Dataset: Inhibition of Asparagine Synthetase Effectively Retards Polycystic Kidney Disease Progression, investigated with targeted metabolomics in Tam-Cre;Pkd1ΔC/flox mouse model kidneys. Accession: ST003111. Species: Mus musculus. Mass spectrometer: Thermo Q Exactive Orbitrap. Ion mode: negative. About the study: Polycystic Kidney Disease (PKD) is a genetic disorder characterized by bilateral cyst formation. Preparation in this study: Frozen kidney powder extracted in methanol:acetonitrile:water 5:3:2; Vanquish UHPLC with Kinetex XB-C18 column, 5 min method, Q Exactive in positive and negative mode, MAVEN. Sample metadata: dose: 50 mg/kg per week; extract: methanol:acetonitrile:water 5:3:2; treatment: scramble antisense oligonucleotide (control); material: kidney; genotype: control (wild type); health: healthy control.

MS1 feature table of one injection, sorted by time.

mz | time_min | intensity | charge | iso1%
450.297 | 3.10 | 9.1e4 | - | -
151.040 | 3.10 | 6.8e4 | - | -
159.939 | 3.11 | 5.5e5 | - | -
755.641 | 3.11 | 3.9e5 | 1 | 68
443.356 | 3.11 | 3.8e5 | 1 | 26
180.034 | 3.11 | 2.9e5 | - | -
317.225 | 3.11 | 2.1e5 | 1 | 25
67.950 | 3.11 | 1.7e5 | - | -
327.254 | 3.11 | 1.5e5 | - | -
130.944 | 3.11 | 1.2e5 | - | -
114.020 | 3.11 | 1.0e5 | - | -
536.406 | 3.11 | 8.5e4 | - | -
135.971 | 3.11 | 7.4e4 | - | -
143.035 | 3.11 | 6.7e4 | - | -
68.061 | 3.11 | 6.6e4 | - | -
892.607 | 3.11 | 6.5e4 | - | -
377.237 | 3.11 | 4.4e5 | 1 | 17
106.041 | 3.11 | 3.4e5 | - | -
389.326 | 3.11 | 2.9e5 | - | -
587.453 | 3.11 | 2.9e5 | 1 | 36
94.981 | 3.11 | 2.5e5 | - | -
563.505 | 3.11 | 1.3e5 | 1 | 45
521.334 | 3.11 | 9.9e4 | - | -
363.252 | 3.11 | 7.2e4 | - | -
821.566 | 3.11 | 6.4e4 | - | -
341.196 | 3.11 | 6.0e4 | - | -
136.863 | 3.12 | 1.3e5 | - | -
227.041 | 3.12 | 8.1e4 | - | -
389.292 | 3.14 | 2.9e5 | - | -
793.539 | 3.14 | 8.6e4 | - | -
266.151 | 3.14 | 8.6e4 | - | -
538.377 | 3.15 | 6.9e4 | - | -
417.322 | 3.15 | 1.5e5 | 1 | 32
389.331 | 3.15 | 1.3e5 | - | -
341.270 | 3.15 | 6.1e4 | - | -
83.025 | 3.17 | 4.2e5 | - | -
106.041 | 3.17 | 2.8e5 | - | -
461.349 | 3.18 | 7.5e4 | - | -
417.205 | 3.18 | 1.1e5 | - | -
441.250 | 3.18 | 7.2e4 | - | -
301.129 | 3.18 | 6.1e4 | - | -
85.030 | 3.20 | 6.2e4 | - | -
227.041 | 3.20 | 6.1e4 | - | -
702.597 | 3.20 | 1.6e5 | - | -
721.502 | 3.20 | 1.3e5 | - | -
367.269 | 3.20 | 1.2e5 | - | -
794.545 | 3.20 | 7.4e4 | - | -
842.585 | 3.20 | 7.1e4 | - | -
847.443 | 3.20 | 6.8e4 | - | -
369.268 | 3.20 | 6.4e4 | - | -
307.264 | 3.21 | 5.2e5 | 1 | 27
593.373 | 3.21 | 4.3e5 | - | -
83.058 | 3.21 | 2.4e5 | - | -
97.328 | 3.21 | 1.4e5 | - | -
355.285 | 3.21 | 1.1e5 | - | -
83.169 | 3.21 | 1.0e5 | - | -
637.559 | 3.21 | 1.0e5 | - | -
165.041 | 3.21 | 1.0e5 | - | -
422.328 | 3.21 | 9.9e4 | - | -
112.988 | 3.21 | 8.8e4 | - | -
313.165 | 3.21 | 8.4e4 | - | -
452.278 | 3.21 | 7.6e4 | - | -
848.447 | 3.21 | 7.3e4 | - | -
153.869 | 3.21 | 7.0e4 | - | -
271.228 | 3.21 | 6.8e4 | - | -
575.453 | 3.21 | 6.8e4 | - | -
731.436 | 3.21 | 6.5e4 | - | -
164.021 | 3.21 | 6.1e4 | - | -
381.374 | 3.21 | 6.0e4 | - | -
600.548 | 3.21 | 2.3e5 | 1 | 30
431.356 | 3.21 | 1.3e5 | - | -
313.079 | 3.21 | 1.2e5 | - | -
513.355 | 3.21 | 1.1e5 | - | -
922.490 | 3.21 | 7.2e4 | 1 | 70
120.032 | 3.22 | 2.1e5 | - | -
669.458 | 3.22 | 7.5e4 | - | -
159.939 | 3.22 | 5.5e5 | - | -
136.863 | 3.22 | 1.5e5 | - | -
743.641 | 3.22 | 1.0e5 | 1 | 40
599.544 | 3.23 | 7.3e5 | - | -
433.332 | 3.23 | 1.3e5 | 1 | 41
365.237 | 3.23 | 1.2e5 | - | -
389.286 | 3.24 | 6.1e4 | - | -
297.120 | 3.24 | 6.2e4 | - | -
551.363 | 3.25 | 7.6e4 | - | -
389.340 | 3.25 | 6.2e4 | - | -
137.987 | 3.25 | 7.4e4 | - | -
146.035 | 3.25 | 6.9e4 | - | -
159.067 | 3.26 | 4.5e5 | - | -
66.010 | 3.26 | 4.2e5 | - | -
134.036 | 3.26 | 3.7e5 | - | -
171.067 | 3.26 | 3.5e5 | - | -
155.036 | 3.26 | 3.0e5 | - | -
143.036 | 3.26 | 2.4e5 | - | -
169.051 | 3.26 | 1.5e5 | - | -
99.020 | 3.26 | 1.5e5 | - | -
175.062 | 3.26 | 1.2e5 | - | -
96.009 | 3.26 | 1.2e5 | - | -
159.031 | 3.26 | 1.2e5 | - | -
78.919 | 3.26 | 5.9e5 | - | -
403.306 | 3.27 | 1.5e5 | 1 | 19
393.278 | 3.28 | 5.0e5 | 1 | 33
97.328 | 3.28 | 9.7e4 | - | -
80.917 | 3.28 | 5.1e5 | - | -
116.035 | 3.28 | 6.5e4 | - | -
133.992 | 3.28 | 6.4e4 | - | -
389.331 | 3.29 | 8.4e4 | - | -
83.025 | 3.30 | 5.1e5 | - | -
846.616 | 3.31 | 6.5e4 | - | -
80.917 | 3.31 | 4.7e5 | - | -
431.356 | 3.31 | 1.4e5 | - | -
573.310 | 3.31 | 9.1e4 | - | -
575.454 | 3.31 | 8.5e4 | - | -
509.336 | 3.31 | 8.0e4 | - | -
276.058 | 3.31 | 6.9e4 | - | -
599.544 | 3.32 | 6.7e5 | 1 | 41
135.895 | 3.32 | 6.6e5 | - | -
474.388 | 3.32 | 1.4e5 | - | -
446.170 | 3.32 | 1.3e5 | - | -
365.237 | 3.32 | 1.2e5 | - | -
122.976 | 3.32 | 1.2e5 | - | -
180.034 | 3.32 | 2.8e5 | - | -
743.641 | 3.32 | 1.2e5 | 1 | 44
513.365 | 3.32 | 1.0e5 | - | -
821.647 | 3.32 | 8.6e4 | - | -
355.285 | 3.33 | 8.2e4 | - | -
771.517 | 3.33 | 7.2e4 | - | -
155.002 | 3.33 | 4.7e5 | - | -
173.046 | 3.33 | 4.2e5 | - | -
161.914 | 3.33 | 2.0e5 | - | -
112.988 | 3.33 | 1.2e5 | - | -
138.890 | 3.33 | 6.3e4 | - | -
106.041 | 3.33 | 6.6e5 | - | -
107.036 | 3.33 | 1.3e5 | - | -
153.869 | 3.33 | 7.2e4 | - | -
83.025 | 3.34 | 5.3e5 | - | -
816.532 | 3.34 | 1.6e5 | - | -
97.328 | 3.34 | 9.8e4 | - | -
731.436 | 3.34 | 8.6e4 | - | -
892.607 | 3.34 | 7.2e4 | - | -
127.001 | 3.34 | 6.3e4 | - | -
429.213 | 3.34 | 5.8e5 | 1 | 21
333.280 | 3.34 | 1.3e5 | - | -
443.196 | 3.34 | 6.0e4 | - | -
485.272 | 3.35 | 3.2e5 | 1 | 41
790.539 | 3.35 | 2.2e5 | - | -
539.326 | 3.35 | 8.7e4 | - | -
313.114 | 3.35 | 7.0e4 | - | -
677.550 | 3.35 | 5.4e5 | 1 | 50
589.336 | 3.35 | 2.7e5 | - | -
421.148 | 3.35 | 1.4e5 | - | -
596.348 | 3.35 | 1.4e5 | - | -
840.532 | 3.35 | 1.1e5 | 1 | 49
655.455 | 3.35 | 1.1e5 | - | -
737.537 | 3.35 | 9.9e4 | - | -
591.321 | 3.35 | 9.3e4 | - | -
615.360 | 3.35 | 8.6e4 | - | -
570.331 | 3.35 | 7.7e4 | - | -
444.245 | 3.35 | 6.4e4 | - | -
275.054 | 3.36 | 7.4e5 | - | -
135.895 | 3.36 | 5.9e5 | - | -
761.581 | 3.36 | 1.9e5 | - | -
617.482 | 3.36 | 1.8e5 | - | -
704.569 | 3.36 | 1.5e5 | - | -
820.563 | 3.36 | 1.1e5 | 1 | 57
237.099 | 3.36 | 1.0e5 | - | -
536.406 | 3.36 | 8.7e4 | - | -
276.054 | 3.36 | 8.5e4 | - | -
612.385 | 3.36 | 7.3e4 | - | -
817.535 | 3.36 | 6.6e4 | - | -
780.518 | 3.36 | 6.3e4 | - | -
285.083 | 3.36 | 1.7e5 | - | -
377.300 | 3.36 | 9.8e4 | - | -
792.553 | 3.36 | 7.7e4 | - | -
443.260 | 3.36 | 6.9e4 | - | -
296.268 | 3.36 | 6.0e4 | - | -
113.061 | 3.36 | 6.0e4 | - | -
359.296 | 3.37 | 6.9e4 | - | -
99.926 | 3.37 | 2.7e5 | - | -
295.264 | 3.37 | 2.8e5 | - | -
705.572 | 3.37 | 6.2e4 | - | -
132.900 | 3.38 | 3.6e5 | - | -
137.892 | 3.38 | 3.1e5 | - | -
366.218 | 3.38 | 1.0e5 | - | -
133.992 | 3.38 | 6.9e4 | - | -
241.075 | 3.38 | 6.4e4 | - | -
468.290 | 3.39 | 6.8e4 | - | -
587.339 | 3.39 | 6.7e5 | 1 | 33
419.151 | 3.39 | 3.4e5 | - | -
277.051 | 3.39 | 3.0e5 | - | -
443.242 | 3.39 | 2.8e5 | - | -
365.164 | 3.39 | 2.7e5 | - | -
614.358 | 3.39 | 2.7e5 | - | -
653.459 | 3.39 | 2.5e5 | - | -
569.329 | 3.39 | 2.2e5 | - | -
590.339 | 3.39 | 1.3e5 | - | -
306.197 | 3.39 | 1.2e5 | - | -
281.249 | 3.39 | 1.2e5 | - | -
724.519 | 3.39 | 1.0e5 | - | -
571.326 | 3.39 | 9.5e4 | - | -
